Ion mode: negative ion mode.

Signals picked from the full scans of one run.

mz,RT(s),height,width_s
1109.048,86,8.4e0,2
179.042,86,3.5e1,7
255.082,86,1.1e1,5
196.880,86,1.1e1,4
161.981,87,2.1e1,8
345.032,87,1.2e1,3
116.927,87,1.2e1,3
143.041,87,4.9e1,7
769.039,87,4.2e1,10
210.003,87,2.5e1,2
1481.135,87,2.5e1,6
898.941,87,1.4e1,3
354.056,88,3.4e1,4
1137.058,88,2.7e1,5
668.074,88,2.5e1,5
764.021,88,2.2e1,4
739.033,88,1.3e1,3
459.963,88,1.3e1,7
386.024,88,1.1e1,6
210.087,88,4.0e1,5
288.064,88,3.9e1,6
665.105,88,3.5e1,8
160.002,88,2.6e1,7
691.064,88,1.3e1,5
135.055,88,1.1e1,3
128.033,89,4.7e1,8
210.083,89,3.9e1,9
717.071,89,3.8e1,5
554.921,89,2.9e1,5
845.998,89,2.6e1,4
493.956,89,1.9e1,4
183.012,89,1.6e1,4
1780.321,89,1.0e1,5
274.983,89,4.9e1,9
1057.138,89,4.2e1,7
735.070,89,4.2e1,4
523.956,89,3.5e1,3
689.062,89,1.4e1,7
750.025,90,4.1e1,6
330.029,90,1.8e1,5
1116.145,90,1.7e1,4
883.966,90,1.2e1,5
263.933,90,1.0e1,5
135.969,90,3.7e1,13
1088.136,90,3.1e1,7
210.006,90,2.6e1,4
469.983,91,2.6e1,9
1511.174,91,2.0e1,4
697.113,91,4.7e1,5
1221.040,91,4.1e1,7
195.031,91,3.9e1,6
179.047,91,1.9e1,3
721.056,91,1.9e1,6
812.986,91,1.3e1,3
1410.196,91,1.3e1,4
145.052,91,8.7e0,8
1089.111,92,3.6e1,6
248.843,92,2.4e1,3
1242.016,92,2.0e1,4
1440.188,92,1.7e1,4
440.951,92,2.1e1,3
553.012,92,2.0e1,3
116.929,92,1.2e1,6
142.994,92,9.1e0,9
632.966,93,3.0e1,4
225.983,93,1.7e1,4
240.998,93,9.1e0,4
210.901,93,5.1e0,4
831.983,93,4.7e1,8
1021.133,93,3.7e1,3
111.005,93,3.2e1,5
300.996,93,1.3e1,7
1212.033,94,2.3e1,4
602.965,94,1.3e1,4
112.986,94,1.0e1,6
152.893,94,2.6e1,6
347.910,94,1.6e1,5
441.949,94,8.5e0,4
345.912,95,5.1e1,6
137.007,95,4.2e1,6
341.108,95,3.3e1,8
543.926,95,1.4e1,5
1085.118,95,9.1e0,3
111.010,96,3.5e1,5
357.903,96,1.8e1,7
611.129,96,1.8e1,7
877.985,96,1.3e1,4
151.889,96,4.1e0,4
757.005,96,4.2e1,4
458.962,96,1.6e1,9
372.031,96,1.5e1,3
102.945,96,6.0e0,3
486.951,97,5.0e1,20
897.936,97,2.2e1,5
822.142,97,1.9e1,3
667.100,97,1.8e1,3
429.993,97,1.6e1,3
636.879,97,1.5e1,6
540.890,97,1.2e1,6
456.941,97,3.9e1,4
